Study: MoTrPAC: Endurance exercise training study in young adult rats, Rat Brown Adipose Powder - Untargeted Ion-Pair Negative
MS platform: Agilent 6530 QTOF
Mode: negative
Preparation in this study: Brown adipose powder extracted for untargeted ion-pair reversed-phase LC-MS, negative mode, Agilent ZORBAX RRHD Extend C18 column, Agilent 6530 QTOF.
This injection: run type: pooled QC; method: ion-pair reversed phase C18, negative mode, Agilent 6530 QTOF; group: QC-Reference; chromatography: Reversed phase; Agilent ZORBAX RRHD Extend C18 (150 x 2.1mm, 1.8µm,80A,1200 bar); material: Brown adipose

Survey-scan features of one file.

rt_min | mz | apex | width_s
14.74 | 489.363 | 4.3e3 | 11
14.74 | 982.016 | 1.9e3 | 20
14.75 | 496.294 | 6.0e3 | 26
14.75 | 659.321 | 2.2e3 | 8
14.75 | 744.303 | 2.2e3 | 6
14.75 | 555.290 | 2.1e3 | 6
14.75 | 591.376 | 2.0e3 | 6
14.77 | 996.716 | 7.3e3 | 6
14.77 | 911.741 | 6.3e3 | 6
14.77 | 704.248 | 6.1e3 | 5
14.77 | 568.341 | 3.2e3 | 9
14.79 | 911.764 | 7.7e3 | 7
14.79 | 1166.694 | 3.5e3 | 7
14.79 | 894.949 | 2.7e3 | 8
14.79 | 1123.001 | 2.3e3 | 15
14.79 | 1174.032 | 2.1e3 | 9
14.79 | 1184.034 | 2.0e3 | 11
14.79 | 722.041 | 1.9e3 | 9
14.82 | 829.295 | 5.3e3 | 10
14.82 | 557.428 | 5.1e3 | 7
14.82 | 1006.011 | 3.2e3 | 17
14.82 | 522.304 | 2.8e3 | 9
14.82 | 914.275 | 2.8e3 | 13
14.82 | 554.302 | 2.5e3 | 24
14.82 | 999.252 | 2.0e3 | 14
14.82 | 1084.225 | 1.9e3 | 11
14.84 | 323.189 | 5.4e3 | 5
14.84 | 1098.246 | 5.0e3 | 10
14.84 | 1174.963 | 4.0e3 | 12
14.84 | 836.054 | 3.5e3 | 12
14.84 | 531.274 | 2.8e3 | 6
14.84 | 744.319 | 2.5e3 | 14
14.85 | 659.343 | 4.2e3 | 14
14.85 | 637.361 | 3.3e3 | 14
14.85 | 249.186 | 3.1e3 | 6
14.85 | 520.269 | 3.0e3 | 5
14.85 | 826.469 | 2.4e3 | 5
14.85 | 565.334 | 2.3e3 | 16
14.85 | 299.153 | 1.9e3 | 11
14.87 | 555.304 | 7.8e3 | 7
14.87 | 507.273 | 6.9e3 | 5
14.87 | 557.385 | 5.3e3 | 5
14.87 | 552.331 | 4.7e3 | 6
14.87 | 378.156 | 3.9e3 | 6
14.87 | 852.585 | 3.4e3 | 8
14.87 | 582.118 | 3.0e3 | 10
14.87 | 335.190 | 2.9e3 | 4
14.87 | 675.360 | 2.9e3 | 9
14.87 | 471.215 | 2.5e3 | 5
14.87 | 848.453 | 2.0e3 | 10
14.87 | 752.073 | 2.0e3 | 12
14.89 | 666.299 | 6.7e3 | 6
14.89 | 496.313 | 6.1e3 | 21
14.89 | 552.362 | 2.4e3 | 15
14.89 | 388.180 | 2.0e3 | 9
14.90 | 1005.005 | 7.1e3 | 12
14.90 | 844.518 | 7.0e3 | 6
14.90 | 225.186 | 6.9e3 | 7
14.90 | 1089.987 | 5.9e3 | 12
14.90 | 751.276 | 5.1e3 | 5
14.90 | 836.254 | 4.6e3 | 5
14.90 | 132.924 | 4.1e3 | 33
14.90 | 929.494 | 3.6e3 | 5
14.90 | 415.354 | 2.7e3 | 7
14.90 | 1014.471 | 2.6e3 | 4
14.90 | 214.182 | 2.3e3 | 16
14.90 | 1099.450 | 2.3e3 | 4
14.92 | 581.120 | 6.9e3 | 12
14.92 | 1013.268 | 6.9e3 | 9
14.92 | 1183.222 | 3.9e3 | 10
14.92 | 367.215 | 3.6e3 | 5
14.92 | 337.185 | 3.0e3 | 9
14.92 | 467.311 | 2.6e3 | 5
14.92 | 493.338 | 2.3e3 | 26
14.92 | 492.164 | 1.9e3 | 9
14.94 | 524.278 | 6.9e3 | 5
14.94 | 435.211 | 4.8e3 | 6
14.94 | 572.316 | 4.8e3 | 6
14.94 | 751.075 | 4.6e3 | 12
14.94 | 892.516 | 2.9e3 | 4
14.94 | 1106.509 | 2.7e3 | 7
14.94 | 1099.248 | 2.5e3 | 9
14.94 | 780.527 | 2.2e3 | 8
14.94 | 297.243 | 2.0e3 | 13
14.94 | 1131.258 | 1.9e3 | 6
14.95 | 714.298 | 3.5e3 | 6
14.95 | 811.514 | 3.0e3 | 4
14.95 | 799.276 | 2.3e3 | 5
14.95 | 944.944 | 2.1e3 | 4
14.97 | 1038.472 | 4.4e3 | 5
14.97 | 279.232 | 3.8e3 | 6
14.97 | 1123.450 | 3.6e3 | 5
14.97 | 740.256 | 2.1e3 | 6
14.98 | 585.255 | 7.8e3 | 6
14.98 | 1115.186 | 6.2e3 | 5
14.98 | 275.202 | 5.6e3 | 5
14.98 | 1148.653 | 5.3e3 | 4
14.98 | 687.324 | 4.9e3 | 5
14.98 | 670.234 | 4.0e3 | 6
14.98 | 684.350 | 3.5e3 | 5
14.98 | 755.211 | 3.1e3 | 5
14.98 | 854.502 | 2.9e3 | 5
14.98 | 411.242 | 2.7e3 | 4
14.98 | 840.189 | 2.4e3 | 5
14.98 | 463.304 | 1.9e3 | 6
15.00 | 213.186 | 2.6e3 | 5
15.00 | 455.270 | 2.3e3 | 4
15.02 | 1124.653 | 6.4e3 | 5
15.02 | 540.331 | 3.5e3 | 5
15.02 | 399.250 | 2.9e3 | 4
15.02 | 390.312 | 2.2e3 | 53
15.03 | 663.324 | 6.0e3 | 5
15.03 | 1185.630 | 4.9e3 | 5
15.03 | 830.501 | 3.3e3 | 6
15.03 | 561.256 | 3.1e3 | 5
15.03 | 929.495 | 3.0e3 | 7
15.03 | 845.520 | 2.5e3 | 6
15.03 | 1099.447 | 2.0e3 | 4
15.05 | 858.532 | 6.3e3 | 5
15.05 | 1176.163 | 6.1e3 | 7
15.05 | 660.350 | 5.2e3 | 6
15.05 | 519.366 | 2.1e3 | 6
15.05 | 915.479 | 1.9e3 | 4
15.07 | 349.205 | 5.5e3 | 6
15.07 | 447.215 | 4.0e3 | 5
15.07 | 943.509 | 3.6e3 | 6
15.07 | 1028.487 | 2.1e3 | 5
15.07 | 333.205 | 2.0e3 | 4
15.08 | 975.498 | 2.5e3 | 5
15.08 | 421.205 | 2.1e3 | 11
15.08 | 483.274 | 2.1e3 | 4
15.08 | 496.231 | 2.0e3 | 6
15.10 | 849.064 | 5.2e3 | 13
15.10 | 597.304 | 4.7e3 | 6
15.10 | 934.042 | 3.9e3 | 12
15.10 | 526.294 | 3.1e3 | 8
15.10 | 433.237 | 2.6e3 | 6
15.10 | 271.228 | 2.4e3 | 9
15.12 | 631.336 | 6.2e3 | 5
15.12 | 680.363 | 3.5e3 | 6
15.12 | 570.328 | 2.4e3 | 13
15.12 | 1028.336 | 2.2e3 | 11
15.12 | 484.277 | 2.1e3 | 23
15.13 | 834.532 | 3.9e3 | 6
15.13 | 628.362 | 2.3e3 | 8
15.13 | 765.340 | 1.9e3 | 6
15.15 | 239.202 | 5.4e3 | 10
15.15 | 1067.186 | 5.3e3 | 6
15.15 | 1152.164 | 5.0e3 | 6
15.15 | 573.423 | 4.9e3 | 6
15.15 | 367.231 | 4.1e3 | 15
15.15 | 639.323 | 3.0e3 | 5
15.15 | 457.400 | 2.5e3 | 5
15.15 | 919.511 | 2.0e3 | 5
15.15 | 820.519 | 2.0e3 | 4
15.15 | 1052.653 | 2.0e3 | 4
15.17 | 607.261 | 4.2e3 | 5
15.17 | 473.231 | 3.7e3 | 5
15.17 | 629.244 | 2.1e3 | 5
15.17 | 643.184 | 1.8e3 | 5
15.18 | 1081.719 | 6.2e3 | 14
15.18 | 509.289 | 4.9e3 | 6
15.18 | 425.181 | 4.2e3 | 12
15.18 | 1019.020 | 3.7e3 | 11
15.18 | 572.307 | 3.2e3 | 14
15.18 | 1103.997 | 3.1e3 | 12
15.18 | 510.158 | 2.9e3 | 12
15.18 | 1188.977 | 2.7e3 | 12
15.20 | 764.087 | 6.6e3 | 12
15.20 | 231.943 | 5.8e3 | 37
15.20 | 680.112 | 2.3e3 | 12
15.20 | 850.068 | 2.1e3 | 9
15.22 | 996.740 | 6.9e3 | 13
15.22 | 1166.696 | 5.2e3 | 12
15.22 | 953.040 | 2.7e3 | 17
15.22 | 868.064 | 2.3e3 | 15
15.22 | 368.237 | 2.2e3 | 12
15.23 | 546.303 | 7.7e3 | 8
15.23 | 425.258 | 7.4e3 | 6
15.23 | 804.251 | 5.0e3 | 5
15.23 | 719.274 | 4.7e3 | 6
15.23 | 716.256 | 4.4e3 | 5
15.23 | 604.361 | 4.3e3 | 6
15.23 | 889.228 | 3.7e3 | 4
15.23 | 801.233 | 3.5e3 | 5
15.23 | 886.213 | 2.8e3 | 5
15.23 | 974.208 | 2.7e3 | 6
15.23 | 692.315 | 2.7e3 | 6
15.23 | 862.268 | 2.4e3 | 4
15.23 | 1056.167 | 2.4e3 | 5
15.23 | 1059.183 | 2.3e3 | 4
15.23 | 461.365 | 2.3e3 | 6
15.23 | 483.127 | 2.3e3 | 5
15.23 | 526.457 | 2.3e3 | 5
15.23 | 971.189 | 2.3e3 | 4
15.23 | 458.350 | 2.2e3 | 5
15.23 | 1144.160 | 2.2e3 | 4
15.23 | 566.500 | 2.0e3 | 7
15.23 | 461.323 | 1.9e3 | 7
15.25 | 580.362 | 7.7e3 | 6
15.25 | 481.331 | 6.6e3 | 5
15.25 | 469.284 | 5.4e3 | 5
15.25 | 668.313 | 4.8e3 | 4
15.25 | 460.283 | 4.4e3 | 5
15.25 | 375.250 | 3.4e3 | 5
15.25 | 838.267 | 3.3e3 | 5
15.25 | 528.474 | 3.3e3 | 18
15.25 | 753.291 | 3.1e3 | 5
15.25 | 687.384 | 2.5e3 | 6
15.25 | 923.245 | 2.3e3 | 4
15.25 | 563.271 | 2.0e3 | 5
15.25 | 545.274 | 2.0e3 | 4
15.25 | 312.254 | 1.9e3 | 5
15.27 | 513.310 | 3.1e3 | 5
15.27 | 707.211 | 2.9e3 | 4
15.27 | 601.422 | 2.3e3 | 4
15.27 | 792.187 | 2.2e3 | 4
15.28 | 537.256 | 5.2e3 | 5
15.28 | 444.198 | 4.4e3 | 5
15.28 | 459.129 | 4.3e3 | 6
15.28 | 622.234 | 3.9e3 | 5
15.28 | 447.173 | 3.0e3 | 5
15.28 | 899.236 | 2.3e3 | 11
15.28 | 984.214 | 2.3e3 | 8
15.28 | 1117.569 | 2.1e3 | 5
15.28 | 456.152 | 1.8e3 | 5
15.30 | 947.610 | 6.8e3 | 5
15.30 | 857.528 | 6.4e3 | 4
15.30 | 854.553 | 3.6e3 | 5
15.30 | 441.224 | 3.0e3 | 6
15.30 | 1032.588 | 2.9e3 | 5
15.30 | 385.271 | 2.1e3 | 9
15.30 | 607.512 | 2.0e3 | 5
15.32 | 527.407 | 5.1e3 | 4
15.32 | 143.991 | 4.6e3 | 46
15.32 | 806.502 | 4.1e3 | 8
15.32 | 807.507 | 3.6e3 | 7
15.32 | 724.302 | 3.2e3 | 7
15.32 | 353.216 | 3.1e3 | 9
15.32 | 505.427 | 2.6e3 | 4
15.32 | 792.484 | 2.1e3 | 8
15.32 | 382.295 | 2.1e3 | 6
15.32 | 718.353 | 1.8e3 | 6
15.33 | 455.410 | 5.5e3 | 4
15.33 | 820.517 | 3.7e3 | 8
15.33 | 540.333 | 3.6e3 | 7
15.33 | 477.391 | 2.3e3 | 4
15.33 | 391.207 | 2.2e3 | 4
15.33 | 394.181 | 2.1e3 | 6
15.33 | 1134.657 | 2.1e3 | 5
15.35 | 351.221 | 7.8e3 | 5
15.35 | 1045.667 | 3.7e3 | 6
15.35 | 472.234 | 3.3e3 | 8
15.35 | 1067.648 | 2.5e3 | 4
15.35 | 721.328 | 2.4e3 | 7
15.35 | 405.222 | 2.4e3 | 5
15.37 | 265.217 | 7.5e3 | 5
15.37 | 281.249 | 6.9e3 | 7
15.37 | 141.017 | 3.9e3 | 53
15.37 | 401.266 | 3.5e3 | 5
15.37 | 742.271 | 2.5e3 | 6
15.37 | 827.249 | 2.4e3 | 5
15.37 | 484.363 | 2.4e3 | 5
15.37 | 619.317 | 1.9e3 | 6
15.38 | 572.318 | 6.8e3 | 7
15.38 | 381.247 | 4.2e3 | 13
15.38 | 973.627 | 2.8e3 | 5
15.38 | 1023.486 | 2.3e3 | 11
15.40 | 563.271 | 7.5e3 | 5
15.40 | 1078.667 | 6.2e3 | 6
15.40 | 648.249 | 4.8e3 | 6
15.40 | 363.222 | 2.7e3 | 5
15.40 | 903.181 | 2.4e3 | 7
15.40 | 988.160 | 2.1e3 | 5
15.42 | 1163.644 | 4.4e3 | 6
15.42 | 437.291 | 4.0e3 | 6
15.42 | 733.227 | 3.9e3 | 6
15.42 | 528.312 | 3.8e3 | 6
15.42 | 662.367 | 3.5e3 | 5
15.42 | 818.204 | 2.8e3 | 6
15.42 | 999.642 | 2.2e3 | 5
15.42 | 425.308 | 1.9e3 | 5
15.43 | 1104.684 | 3.5e3 | 5
15.43 | 665.340 | 3.4e3 | 7
15.43 | 1189.659 | 2.6e3 | 4
15.43 | 633.353 | 2.5e3 | 6
15.43 | 498.247 | 2.2e3 | 7
15.45 | 748.549 | 6.6e3 | 6
15.45 | 1178.178 | 6.1e3 | 8
15.45 | 435.129 | 5.9e3 | 8
15.45 | 543.449 | 3.4e3 | 5
15.45 | 423.172 | 2.6e3 | 6
15.45 | 537.416 | 2.5e3 | 6
15.45 | 432.153 | 2.3e3 | 5
15.45 | 435.252 | 2.1e3 | 8
15.45 | 600.409 | 2.0e3 | 12
15.45 | 729.385 | 2.0e3 | 5
15.47 | 395.248 | 7.0e3 | 5
15.47 | 420.197 | 6.4e3 | 7
15.47 | 848.581 | 5.6e3 | 5
15.47 | 417.223 | 5.5e3 | 6
15.47 | 315.233 | 4.3e3 | 6
15.47 | 279.233 | 3.4e3 | 5
15.47 | 457.401 | 1.8e3 | 9
15.48 | 655.472 | 5.9e3 | 5
15.48 | 509.147 | 3.6e3 | 6
15.48 | 283.262 | 3.3e3 | 15
15.48 | 481.124 | 3.1e3 | 19
15.48 | 494.213 | 2.9e3 | 5
15.48 | 607.493 | 2.8e3 | 4
15.48 | 497.188 | 2.8e3 | 5
15.52 | 439.274 | 5.2e3 | 6
15.52 | 580.117 | 2.7e3 | 37
15.52 | 1194.163 | 2.4e3 | 6
15.53 | 769.275 | 5.9e3 | 6
15.53 | 854.253 | 4.8e3 | 6
15.53 | 939.230 | 4.3e3 | 6
15.53 | 651.078 | 3.1e3 | 37
15.53 | 1024.209 | 2.9e3 | 6
15.53 | 1109.186 | 2.7e3 | 6
15.55 | 606.239 | 7.7e3 | 5
15.55 | 691.217 | 6.5e3 | 5
15.55 | 776.194 | 6.1e3 | 5
15.55 | 483.300 | 5.0e3 | 5
15.55 | 946.149 | 4.2e3 | 6
15.55 | 861.172 | 4.0e3 | 6
15.55 | 1031.125 | 3.6e3 | 5
15.55 | 527.327 | 2.9e3 | 6
15.55 | 579.440 | 2.3e3 | 5
15.55 | 1116.103 | 2.3e3 | 5
15.57 | 798.567 | 4.2e3 | 6
15.57 | 824.586 | 3.1e3 | 6
15.57 | 566.101 | 3.0e3 | 37
15.57 | 881.237 | 2.5e3 | 5
15.57 | 726.388 | 1.8e3 | 4
15.58 | 737.487 | 5.6e3 | 5
15.58 | 467.239 | 5.5e3 | 5
15.58 | 714.432 | 4.1e3 | 4
15.58 | 538.351 | 3.5e3 | 6
15.58 | 955.677 | 2.7e3 | 4
15.58 | 482.169 | 2.6e3 | 5
15.58 | 711.460 | 2.6e3 | 4
15.58 | 445.331 | 2.4e3 | 11
15.58 | 711.281 | 2.2e3 | 6
15.58 | 796.260 | 2.2e3 | 6
15.58 | 782.568 | 2.2e3 | 4
15.58 | 626.303 | 2.0e3 | 5
15.58 | 623.415 | 1.8e3 | 7
15.60 | 558.261 | 3.7e3 | 5
15.60 | 464.288 | 3.3e3 | 4
15.60 | 466.297 | 2.2e3 | 7
15.60 | 643.237 | 2.1e3 | 4
15.62 | 609.277 | 5.5e3 | 6
15.62 | 609.351 | 4.5e3 | 5
15.62 | 631.259 | 4.2e3 | 6
15.62 | 716.238 | 3.6e3 | 6
15.62 | 358.296 | 2.7e3 | 4
15.62 | 801.216 | 2.6e3 | 6
15.62 | 886.193 | 2.5e3 | 5
15.62 | 520.313 | 2.3e3 | 6
15.62 | 377.237 | 2.1e3 | 4
15.62 | 457.318 | 2.0e3 | 7
15.62 | 971.172 | 2.0e3 | 5
15.63 | 741.293 | 2.7e3 | 7
15.63 | 546.283 | 1.9e3 | 14
15.65 | 568.362 | 6.8e3 | 7
15.65 | 547.278 | 6.3e3 | 7
15.65 | 632.257 | 5.1e3 | 7
15.65 | 826.271 | 4.7e3 | 7
15.65 | 717.233 | 4.5e3 | 7
15.65 | 656.314 | 3.9e3 | 6
15.65 | 1081.203 | 2.9e3 | 7
15.65 | 996.224 | 2.9e3 | 7
15.65 | 1166.179 | 2.2e3 | 6
15.65 | 1142.121 | 2.2e3 | 6
15.67 | 748.437 | 7.4e3 | 5
15.67 | 528.217 | 4.9e3 | 7
15.67 | 774.565 | 4.8e3 | 7
15.67 | 751.411 | 4.5e3 | 5
15.67 | 379.158 | 4.4e3 | 6
15.67 | 534.166 | 4.3e3 | 6
15.67 | 277.512 | 4.2e3 | 7
15.67 | 911.248 | 4.1e3 | 7
15.67 | 802.211 | 4.0e3 | 7
15.67 | 972.166 | 3.4e3 | 7
15.67 | 887.187 | 3.2e3 | 7
15.67 | 833.415 | 2.4e3 | 5
15.67 | 830.439 | 2.4e3 | 5
15.67 | 521.458 | 2.2e3 | 6
15.67 | 613.194 | 2.1e3 | 5
15.67 | 800.582 | 2.0e3 | 7
15.67 | 530.423 | 1.9e3 | 7
15.68 | 745.461 | 7.1e3 | 5
15.68 | 531.191 | 6.0e3 | 7
15.68 | 609.525 | 4.6e3 | 9
15.68 | 525.242 | 3.4e3 | 7
15.68 | 616.168 | 2.8e3 | 7
15.68 | 750.641 | 2.5e3 | 5
15.68 | 595.319 | 2.3e3 | 7
15.68 | 315.211 | 2.3e3 | 5
